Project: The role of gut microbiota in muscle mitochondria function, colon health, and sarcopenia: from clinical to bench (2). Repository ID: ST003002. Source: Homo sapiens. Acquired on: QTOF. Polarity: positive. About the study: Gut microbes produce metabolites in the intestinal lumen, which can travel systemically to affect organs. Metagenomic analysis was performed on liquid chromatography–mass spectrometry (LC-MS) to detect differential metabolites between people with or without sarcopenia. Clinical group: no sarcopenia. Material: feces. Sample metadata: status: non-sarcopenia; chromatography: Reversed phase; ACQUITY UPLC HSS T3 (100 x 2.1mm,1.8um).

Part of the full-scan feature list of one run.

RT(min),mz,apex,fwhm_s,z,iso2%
0.68,404.990,1.7e3,2,-,-
0.69,247.004,3.6e3,2,1,15
0.69,486.992,1.3e3,2,-,-
0.70,262.978,4.8e3,3,1,17
0.70,344.981,4.7e3,3,1,20
0.70,104.993,3.0e3,3,-,-
0.70,329.006,1.8e3,3,-,-
0.70,426.983,1.6e3,2,-,-
0.70,584.968,1.6e3,3,1,-
0.70,498.064,1.5e3,2,-,-
0.71,278.952,8.2e3,3,1,26
0.71,360.955,5.9e3,3,1,21
0.71,376.929,5.0e3,2,1,31
0.71,136.940,3.6e3,3,-,-
0.71,284.972,2.3e3,2,-,-
0.71,600.942,1.9e3,2,1,45
0.71,442.958,1.8e3,2,-,-
0.71,524.960,1.7e3,2,-,-
0.71,300.946,1.3e3,2,-,-
0.74,146.165,3.2e3,2,-,-
0.78,145.170,4.3e3,3,-,-
0.78,278.952,1.9e3,3,-,-
0.80,408.087,1.8e3,2,1,22
0.80,424.061,1.7e3,2,-,-
0.81,184.074,8.8e3,2,1,7
0.81,203.087,5.1e3,3,1,7
0.81,125.000,2.8e3,3,-,-
0.81,455.220,2.2e3,2,-,-
0.81,471.194,1.7e3,2,-,-
0.81,104.107,8.0e4,3,1,-
0.81,235.202,2.3e4,2,1,-
0.81,170.058,2.2e4,2,1,5
0.81,168.100,8.4e3,2,-,-
0.81,301.152,6.9e3,2,1,-
0.81,109.026,3.1e3,2,-,-
0.81,187.113,2.6e3,2,-,-
0.82,154.084,1.4e4,2,-,-
0.82,285.179,9.3e3,2,1,-
0.82,124.025,3.5e3,1,-,-
0.82,310.241,2.1e3,2,-,-
